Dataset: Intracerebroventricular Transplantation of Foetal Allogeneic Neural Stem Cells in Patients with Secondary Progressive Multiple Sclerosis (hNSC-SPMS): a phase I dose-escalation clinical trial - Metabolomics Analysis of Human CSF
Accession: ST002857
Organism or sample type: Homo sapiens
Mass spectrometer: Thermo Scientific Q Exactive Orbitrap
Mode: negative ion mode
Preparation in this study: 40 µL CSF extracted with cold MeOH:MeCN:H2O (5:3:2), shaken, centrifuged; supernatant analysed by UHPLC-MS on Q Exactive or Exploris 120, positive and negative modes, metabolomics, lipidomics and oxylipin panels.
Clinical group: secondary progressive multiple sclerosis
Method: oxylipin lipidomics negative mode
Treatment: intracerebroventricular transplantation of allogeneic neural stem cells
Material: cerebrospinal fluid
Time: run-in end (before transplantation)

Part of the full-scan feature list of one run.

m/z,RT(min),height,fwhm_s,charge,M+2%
239.6693,3.42,1.0e5,2,-,-
601.0273,3.42,1.0e5,3,-,-
505.9801,3.42,9.0e4,6,-,-
583.1385,3.42,8.7e4,28,-,-
131.0337,3.42,7.5e4,3,-,-
343.9790,3.42,7.2e4,2,-,-
199.1334,3.43,1.3e5,126,-,-
433.9645,3.43,1.2e5,4,-,-
446.0847,3.43,8.2e4,2,-,-
178.0978,3.43,7.0e4,15,-,-
294.9940,3.43,8.5e4,3,-,-
156.9981,3.43,5.0e4,8,-,-
121.0393,3.43,4.9e4,3,-,-
148.9176,3.43,4.0e4,4,-,-
390.2858,3.44,1.9e5,2,-,-
222.9325,3.44,1.2e5,4,-,-
321.9819,3.44,1.1e5,3,-,-
430.0060,3.44,1.1e5,5,-,-
423.9354,3.44,8.0e4,5,-,-
225.3808,3.44,6.9e4,2,-,-
355.9870,3.44,1.0e5,7,-,-
140.0706,3.44,1.0e5,63,-,-
106.0397,3.44,8.7e4,40,-,-
134.8935,3.44,7.6e4,23,-,-
148.0505,3.44,4.7e4,4,-,-
731.1782,3.44,3.5e4,5,-,-
131.0702,3.45,6.9e4,35,-,-
153.1022,3.45,4.1e4,17,-,-
136.8915,3.45,3.1e4,6,-,-
364.9244,3.45,2.6e4,8,-,-
655.1596,3.46,1.8e5,54,-,-
498.0933,3.46,8.8e4,25,-,-
551.1478,3.46,6.4e4,24,-,-
162.0187,3.46,6.3e4,26,-,-
232.9974,3.46,5.8e4,6,-,-
482.0023,3.46,4.9e4,3,-,-
152.9775,3.46,3.6e4,15,-,-
179.0816,3.46,2.6e4,8,-,-
243.1601,3.46,2.1e5,5,-,-
126.0548,3.46,8.3e4,58,-,-
